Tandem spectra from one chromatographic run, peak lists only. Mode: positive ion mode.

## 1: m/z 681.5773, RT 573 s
107.096 8
119.082 7
150.089 7
159.113 9
165.090 9
165.109 7
177.162 12
190.123 9
192.136 10
200.128 9
207.184 7
216.124 6
225.039 7
262.108 13
264.121 100
265.127 12
280.124 7
282.137 17
421.311 7
677.715 7
678.350 7
678.530 7

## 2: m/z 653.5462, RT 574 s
147.083 6
157.101 5
163.112 5
165.126 7
190.122 15
191.147 5
192.137 19
193.141 8
203.107 5
225.075 7
234.107 6
236.132 9
262.106 37
263.111 9
264.122 100
265.126 16
275.197 5
280.119 13
282.131 17
285.124 9
544.355 11
651.517 6

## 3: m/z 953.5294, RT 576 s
525.249 14
555.186 18
573.196 18
588.224 100
589.222 65
590.225 19
611.255 20
615.208 22
617.226 21
627.203 31
627.281 15
643.202 30
644.211 14
645.221 68
646.222 32
647.231 19
674.218 14
675.228 38
676.235 35
677.246 84
678.243 30
679.236 15

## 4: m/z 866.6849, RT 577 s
278.139 29
305.150 75
323.160 35
337.174 29
417.292 27
435.283 100
436.286 20
449.299 51
495.307 26
533.262 21
547.407 43
548.416 36
565.417 29
566.413 20
607.433 79
608.430 21
649.468 27
691.492 29
761.601 68
762.600 70
863.581 37
864.585 43

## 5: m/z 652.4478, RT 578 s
264.125 3
282.134 4
327.078 2
383.142 8
439.203 25
440.202 4
495.264 100
496.268 29
497.269 6
551.327 53
552.330 15
553.330 3
607.389 25
608.394 10

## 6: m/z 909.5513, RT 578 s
536.224 3
537.224 3
555.233 6
556.242 4
579.225 7
580.226 3
581.213 12
582.218 5
587.267 8
588.276 3
599.229 3
600.223 3
613.239 7
614.255 3
629.261 13
630.263 4
631.251 100
632.254 36
633.267 12
847.651 3
906.594 3
909.550 71

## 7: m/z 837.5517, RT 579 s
253.134 4
346.193 11
347.197 22
348.205 8
376.165 8
390.180 47
391.187 44
392.190 14
497.253 9
515.267 12
516.266 5
523.230 9
540.248 5
541.241 45
542.243 22
543.238 5
558.242 16
559.253 100
560.257 38
561.263 8
624.495 4
625.496 4

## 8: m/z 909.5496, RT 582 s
551.209 7
555.236 10
567.253 10
568.261 12
571.218 7
579.222 24
580.234 8
581.215 25
599.238 8
614.247 11
626.269 7
627.271 29
628.283 19
629.264 17
630.260 12
631.249 100
632.254 38
633.251 11
905.587 24
906.583 48
907.587 22
909.550 51

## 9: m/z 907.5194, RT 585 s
307.313 4
527.237 3
541.205 6
542.220 7
569.206 59
570.212 30
571.205 16
597.197 29
598.206 13
599.207 5
600.218 7
601.239 11
602.236 6
628.224 22
629.160 8
629.223 100
630.137 4
630.227 42
631.228 22
632.230 9
649.244 5
907.518 5

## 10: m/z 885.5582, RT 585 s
294.117 3
344.150 4
522.259 5
536.343 3
547.233 25
548.243 12
549.246 20
576.210 3
578.253 3
591.261 29
592.270 13
593.265 5
606.245 9
607.256 42
608.262 37
609.272 100
609.391 6
609.598 4
610.275 29
858.562 6
858.641 3
885.554 16

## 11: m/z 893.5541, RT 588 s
107.054 4
344.148 8
362.158 9
380.167 4
436.248 4
492.135 3
526.265 6
538.225 3
539.241 100
540.243 32
541.220 7
541.254 5
546.335 3
554.264 3
583.236 9
584.247 4
611.279 5
614.274 4
615.257 25
616.242 6
891.567 8
893.559 31

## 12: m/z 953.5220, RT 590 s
557.206 9
558.205 10
559.211 4
570.179 4
588.219 20
589.218 10
590.215 4
601.193 3
615.207 24
616.215 15
617.225 6
627.201 3
643.203 100
644.208 39
645.207 22
646.210 5
647.227 3
674.216 3
675.234 18
676.233 7
677.227 7
953.518 5

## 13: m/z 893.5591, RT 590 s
380.171 4
436.228 5
539.241 100
540.247 28
541.242 6
583.233 3
614.240 2
615.255 19
616.259 6
893.554 29

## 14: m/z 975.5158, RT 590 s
150.105 8
461.231 9
514.322 7
559.232 10
567.194 7
593.199 43
594.203 30
595.186 8
637.192 58
638.185 51
639.205 21
661.224 13
665.179 100
666.185 46
667.182 16
696.190 7
696.229 16
697.209 25
698.232 10
700.207 8
915.477 9
916.480 10

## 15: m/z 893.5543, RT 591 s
362.158 3
380.169 2
538.242 2
539.241 100
540.244 37
541.242 8
583.233 4
614.257 3
615.257 21
616.260 9
893.554 28

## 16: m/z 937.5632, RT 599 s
404.197 8
405.205 10
432.187 8
433.187 6
461.174 6
492.207 58
493.216 24
523.212 6
523.263 5
540.230 6
549.220 6
558.190 5
582.250 5
599.245 41
600.245 15
627.242 75
628.248 21
629.219 16
659.269 100
660.266 21
661.276 7
662.287 6

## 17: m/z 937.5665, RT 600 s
404.202 17
432.188 17
461.191 4
492.212 81
493.213 19
523.230 13
524.239 9
556.204 6
575.212 6
582.234 6
595.214 6
599.253 27
600.258 5
609.239 16
627.240 91
628.243 29
629.229 17
630.223 7
642.284 5
659.273 100
660.272 41
661.275 12

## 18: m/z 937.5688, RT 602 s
404.196 12
405.199 6
432.189 11
460.184 5
492.216 66
493.220 17
523.237 14
556.199 10
557.214 9
599.249 32
600.264 14
609.239 8
627.246 88
628.248 25
629.219 55
630.238 9
659.271 100
660.272 38
661.290 9
662.262 5
935.615 7
937.572 5

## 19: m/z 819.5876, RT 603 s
151.074 11
203.098 7
245.152 10
257.146 6
296.134 8
313.210 9
364.205 6
395.216 6
397.265 8
445.278 5
513.331 7
515.316 10
517.408 5
528.364 6
545.353 6
665.469 6
733.564 6
788.555 7
801.576 35
802.567 13
817.564 6
819.590 100

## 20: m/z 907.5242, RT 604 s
541.201 20
542.213 13
565.252 18
566.236 12
569.205 54
570.205 27
571.202 21
601.224 12
602.239 11
624.256 10
625.268 18
626.262 12
628.215 36
629.224 100
630.223 37
631.219 37
632.228 11
706.541 9
903.573 25
904.549 19
904.607 9
905.567 22

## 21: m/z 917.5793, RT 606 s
551.261 7
579.258 7
580.265 5
589.241 10
590.248 3
605.260 3
606.244 3
608.240 3
620.255 4
621.272 100
622.272 41
623.267 9
624.269 4
638.274 25
639.279 63
640.283 24
641.276 13
642.285 5
899.567 29
900.572 13
901.563 7
917.577 65

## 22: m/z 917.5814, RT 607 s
551.259 8
561.247 3
579.263 15
580.258 5
589.250 10
590.248 6
606.247 3
607.261 4
620.262 4
621.273 100
622.276 48
623.262 9
624.267 5
638.274 19
639.281 61
640.283 29
641.263 10
642.269 3
899.568 17
900.569 12
901.583 3
917.579 34

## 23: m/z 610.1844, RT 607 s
149.041 10
167.054 14
221.086 14
225.050 12
239.095 38
240.095 16
281.054 11
285.012 29
286.009 11
299.064 56
300.063 17
301.061 9
313.273 10
331.188 12
333.206 20
344.975 13
355.069 100
356.072 29
357.066 17
400.986 11
418.997 19
420.989 11

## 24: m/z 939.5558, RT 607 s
556.194 40
557.201 25
558.195 8
569.220 5
573.235 7
574.206 10
574.244 13
576.212 5
585.250 8
599.232 5
617.290 6
628.246 6
629.227 100
629.367 5
630.230 47
631.227 29
647.244 6
661.254 31
935.608 6
936.568 5
936.596 5
937.587 6

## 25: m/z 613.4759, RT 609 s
149.045 9
159.122 8
160.116 10
167.055 26
205.166 9
225.037 8
239.091 24
266.996 9
268.990 8
286.011 15
299.056 14
300.078 8
301.063 12
315.271 12
355.065 27
356.067 19
357.252 8
372.097 8
417.044 9
419.007 8
420.993 12
613.477 100

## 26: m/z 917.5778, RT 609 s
391.129 7
406.227 8
534.256 7
551.270 13
552.262 10
562.204 12
578.273 7
579.254 17
580.263 9
599.254 9
609.259 8
621.273 100
622.280 44
623.278 12
638.274 31
639.281 66
639.365 7
640.274 23
899.570 28
900.580 27
901.554 8
917.581 58

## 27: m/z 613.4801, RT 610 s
167.054 11
239.094 21
251.166 7
279.293 8
285.005 10
286.002 10
299.054 11
300.059 11
313.279 16
315.296 8
338.269 7
344.968 11
355.063 14
356.069 13
357.058 11
357.242 10
362.993 7
365.986 7
402.992 11
418.027 8
420.008 8
613.479 100

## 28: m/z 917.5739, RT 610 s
551.255 7
561.247 4
562.251 3
578.266 4
579.258 13
580.249 4
589.245 11
605.237 3
606.237 4
620.262 3
621.271 100
622.272 39
623.276 9
624.279 4
638.273 18
639.280 51
640.286 28
641.279 6
899.561 22
900.567 23
901.576 7
917.579 57

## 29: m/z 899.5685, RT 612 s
118.082 4
461.292 3
531.241 5
561.236 4
565.245 16
566.243 5
587.274 3
589.218 5
589.259 4
591.252 4
593.230 11
593.271 5
608.251 4
617.262 6
621.270 63
622.281 18
623.272 10
624.264 11
625.271 19
640.443 3
885.550 5
899.567 100

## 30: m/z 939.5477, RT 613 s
551.265 2
556.195 34
557.197 14
558.199 8
573.240 2
574.203 8
575.204 4
587.212 3
597.202 4
629.224 100
630.224 42
631.223 29
632.221 6
647.224 4
657.297 4
661.251 11
662.252 6
663.250 3
935.587 6
936.578 7
937.590 3
939.561 7

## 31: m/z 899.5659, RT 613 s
135.122 5
159.117 7
275.095 5
317.094 5
333.143 5
418.196 5
565.247 16
566.249 8
583.275 5
591.269 5
592.286 8
593.237 8
594.255 6
606.248 6
618.247 9
621.265 24
622.273 22
623.289 10
624.270 14
624.372 6
625.264 35
899.565 100

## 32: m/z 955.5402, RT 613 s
523.216 10
554.003 9
555.183 19
556.203 17
572.198 32
573.188 23
574.198 16
575.200 11
590.199 13
617.234 33
618.210 20
627.219 52
628.214 36
629.205 24
645.222 100
646.213 41
647.231 22
648.209 13
677.255 72
678.261 41
679.247 28
955.545 44

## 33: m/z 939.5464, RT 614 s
552.274 3
556.194 55
557.200 22
558.195 9
573.239 6
574.206 10
575.198 5
576.209 5
587.212 5
627.237 3
629.223 100
630.225 50
631.225 26
632.232 9
639.276 3
647.239 4
648.256 4
661.243 9
662.256 4
936.600 5
937.585 5
939.549 8

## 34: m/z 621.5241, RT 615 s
121.104 20
137.058 57
159.121 17
179.111 33
204.967 19
222.985 19
277.179 100
278.202 25
291.939 30
295.194 20
349.270 37
349.955 30
350.288 41
415.975 19
475.942 23
475.986 40
477.988 100
519.985 17
539.999 92
558.007 63
619.526 21
621.519 19

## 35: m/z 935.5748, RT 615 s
556.198 25
557.198 15
563.222 7
573.222 7
574.204 7
579.242 6
587.218 6
601.230 18
602.233 6
623.249 11
629.227 100
630.227 22
639.265 6
640.276 7
647.233 8
655.269 11
656.277 6
657.297 16
659.272 6
661.255 14
933.605 5
935.586 36

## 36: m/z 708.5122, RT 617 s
383.143 5
439.203 20
440.205 4
495.268 85
496.268 28
497.276 4
551.328 100
552.332 38
553.338 6
607.393 82
608.395 40
609.398 6
663.454 56
664.460 29
665.463 7
708.509 4

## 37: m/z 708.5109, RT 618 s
383.144 2
439.205 21
440.204 6
495.265 73
496.269 23
497.273 5
551.328 100
552.332 24
553.329 6
607.392 80
608.392 30
609.398 7
663.455 48
664.455 32
665.464 7

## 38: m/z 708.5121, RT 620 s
383.138 2
439.204 16
440.210 4
495.265 90
496.268 26
497.273 4
551.329 100
552.333 35
553.336 6
607.392 87
608.394 38
609.393 9
663.454 67
664.461 30
665.465 8

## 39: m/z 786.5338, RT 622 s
121.098 5
123.093 15
124.088 100
124.116 10
125.085 29
127.084 10
169.101 6
173.134 9
184.078 5
191.108 6
195.112 7
197.014 5
197.046 7
272.256 6
305.282 5
327.152 6
409.324 5
495.269 5
551.327 6
552.340 5
571.460 5
573.506 5

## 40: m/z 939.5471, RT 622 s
556.196 46
557.195 25
558.198 10
558.277 2
574.205 5
575.211 3
576.205 2
587.219 3
587.271 4
588.215 2
589.205 3
597.203 5
629.224 100
630.227 54
631.227 28
632.222 6
647.226 5
648.237 3
661.255 10
662.261 4
663.281 2
936.596 2

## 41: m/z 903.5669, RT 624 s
167.057 9
239.095 10
355.071 20
429.093 13
541.221 9
549.252 9
551.218 9
563.265 9
564.276 9
583.256 28
591.258 100
592.256 40
622.273 22
623.283 63
624.261 20
625.266 35
626.281 15
861.551 8
869.540 16
870.565 16
901.585 50
903.569 41

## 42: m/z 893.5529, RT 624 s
149.133 2
207.098 2
238.044 2
523.202 2
538.230 4
539.243 100
540.245 30
541.235 3
549.238 2
570.262 3
583.233 10
593.221 2
615.259 40
615.467 2
616.258 15
617.263 7
889.548 3
889.652 3
890.597 3
890.647 2
893.558 47

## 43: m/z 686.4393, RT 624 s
95.051 8
139.105 7
177.172 8
178.016 7
205.128 5
217.193 5
233.192 5
239.235 5
243.200 5
274.246 5
280.260 5
287.021 6
375.207 5
572.311 5
573.502 6
612.495 5
639.379 5
643.895 5
655.412 5
684.518 5
684.667 5
686.444 100

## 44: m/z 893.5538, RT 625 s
538.232 2
539.171 3
539.242 100
540.242 43
541.250 7
583.234 6
614.250 4
615.256 31
616.262 15
617.253 3
893.555 41

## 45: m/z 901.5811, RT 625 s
476.266 2
531.240 12
532.236 7
559.233 14
560.246 5
563.264 28
564.270 11
575.270 4
590.255 3
591.256 100
592.262 46
593.269 8
622.280 15
623.284 63
624.290 19
625.263 4
625.323 3
626.249 3
869.560 14
870.554 8
871.554 5
901.585 42

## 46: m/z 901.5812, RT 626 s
515.241 2
531.237 16
532.235 2
549.260 2
558.236 3
559.230 5
563.266 19
564.268 11
565.252 3
590.252 5
591.259 100
592.262 32
593.268 7
622.278 9
623.282 44
624.286 19
625.255 3
626.260 3
869.554 13
870.562 6
871.566 4
901.580 31

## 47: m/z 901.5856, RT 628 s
372.156 3
520.184 4
531.244 10
533.249 3
559.230 4
563.209 5
563.269 13
564.264 8
565.257 3
591.255 100
592.261 43
593.257 12
594.254 3
622.276 13
623.228 7
623.290 45
624.282 21
625.270 9
869.558 16
870.546 6
871.573 3
901.587 29

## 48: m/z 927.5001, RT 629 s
537.228 19
538.216 14
556.191 14
557.200 13
589.172 47
590.169 29
591.162 27
613.232 13
614.240 36
629.227 52
630.227 29
645.267 45
646.266 37
647.264 17
648.184 100
649.199 72
650.181 27
651.187 30
652.182 14
923.558 24
924.571 34
925.561 22

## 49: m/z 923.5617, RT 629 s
145.102 8
239.096 8
537.223 46
538.232 32
539.231 10
556.197 13
557.190 9
569.211 9
589.180 20
613.245 29
614.248 17
629.221 43
630.228 13
645.264 100
646.268 31
648.185 23
648.219 18
648.281 12
649.191 17
919.574 14
920.594 12
923.568 76

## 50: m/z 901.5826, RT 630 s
531.238 13
532.243 3
558.220 4
559.233 10
560.243 3
563.262 15
564.270 7
565.256 2
566.248 3
575.256 2
590.253 3
591.260 100
592.262 34
593.263 8
622.273 13
623.285 49
624.288 18
625.273 5
869.549 15
870.563 7
871.569 2
901.587 39

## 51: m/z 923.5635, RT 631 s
537.224 52
538.224 33
554.276 11
556.194 10
580.264 21
581.246 20
589.172 34
610.269 11
613.242 32
614.237 20
629.221 41
639.276 17
640.278 21
641.286 28
645.265 100
646.273 46
647.263 13
648.181 38
649.175 10
919.583 41
920.589 24
923.573 53

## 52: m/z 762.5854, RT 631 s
95.085 9
97.069 10
109.090 9
145.094 10
201.161 11
205.117 9
213.167 12
243.210 11
245.226 9
255.209 11
332.266 11
436.225 25
476.352 9
494.354 9
573.477 20
574.493 19
606.464 23
607.473 26
650.446 12
651.476 16
760.586 9
762.581 100

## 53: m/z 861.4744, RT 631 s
149.128 5
193.050 4
197.077 5
262.253 3
328.113 3
371.218 5
534.959 4
547.420 3
582.267 5
583.246 6
584.133 4
585.258 4
605.234 5
606.235 6
607.188 3
650.450 3
778.880 5
803.570 5
805.583 4
807.589 3
859.595 5
861.478 100

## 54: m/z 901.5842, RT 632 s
515.238 2
531.237 11
532.240 5
559.235 8
560.229 4
563.264 23
564.270 7
575.257 3
590.252 3
591.258 100
592.259 36
593.265 7
622.276 15
623.287 49
624.287 20
625.293 5
869.561 12
870.560 12
901.584 45

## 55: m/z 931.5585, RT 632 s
543.203 5
561.206 18
562.203 5
589.203 19
590.171 6
591.167 8
593.181 5
620.225 100
621.235 89
622.233 24
623.226 5
648.190 7
649.189 7
650.196 7
653.269 8
654.263 5
655.278 5
899.516 42
900.536 45
901.538 13
902.555 5
931.564 15

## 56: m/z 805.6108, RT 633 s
133.092 5
147.115 5
171.122 5
194.112 4
243.166 4
263.199 4
283.262 4
292.217 5
295.205 4
312.711 3
321.238 4
378.205 5
381.223 4
433.299 3
443.345 4
471.140 4
499.326 4
801.580 3
802.634 4
803.439 4
803.587 22
805.610 100

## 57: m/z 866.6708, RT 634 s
533.255 14
592.268 31
593.276 100
594.285 3
866.668 13

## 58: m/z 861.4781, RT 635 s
121.101 2
172.038 2
182.147 3
220.135 2
234.055 2
251.125 2
262.264 3
294.148 2
365.104 2
463.345 2
467.308 2
561.286 2
582.279 5
583.255 9
584.249 4
603.238 2
605.236 5
606.227 2
637.554 2
803.617 3
857.718 2
861.480 100

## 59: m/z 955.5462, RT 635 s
555.189 24
556.199 10
572.196 9
573.204 15
590.206 8
617.227 10
618.223 14
627.207 45
628.214 33
629.208 27
645.219 100
646.224 56
647.228 22
673.278 11
677.247 75
678.261 34
679.252 28
680.232 9
951.579 14
952.595 13
953.591 9
955.546 31

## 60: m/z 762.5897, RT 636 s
135.114 6
189.162 5
201.163 5
203.176 5
218.190 6
290.125 6
306.276 6
335.264 8
401.370 6
440.290 6
448.334 7
456.212 12
457.238 7
492.332 8
493.331 6
494.345 15
538.335 5
573.497 19
606.497 12
650.462 18
651.472 10
762.589 100

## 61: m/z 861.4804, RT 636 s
123.115 3
124.087 4
167.056 7
195.091 4
262.250 5
271.169 4
335.243 4
339.282 4
360.193 4
375.263 6
476.234 3
538.248 4
544.368 4
583.251 13
593.365 4
603.582 4
605.229 10
606.240 4
671.553 4
830.575 3
846.594 3
861.475 100

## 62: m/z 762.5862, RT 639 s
105.075 6
109.104 5
195.001 11
217.195 5
244.134 6
336.213 5
344.204 5
375.271 5
380.211 5
418.255 6
446.254 6
447.255 9
455.208 9
492.338 10
494.346 9
538.343 5
573.481 6
604.454 11
605.466 7
606.481 5
650.455 21
762.582 100

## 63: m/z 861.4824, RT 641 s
179.072 3
261.217 3
310.166 3
435.298 3
449.384 3
478.258 3
489.288 4
504.247 3
533.263 4
534.298 4
582.288 3
583.243 8
585.275 3
593.276 6
605.240 8
606.257 4
639.493 3
679.179 3
683.260 4
807.693 3
859.728 4
861.475 100

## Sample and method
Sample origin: Acer (maple)
Instrument: maXis
Sample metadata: method: maXis Q-TOF, C18, positive ESI; material: maple leaves; extract: DCM:MeOH 2:1
Dataset: 3DAtta texana fungus garden
Accession: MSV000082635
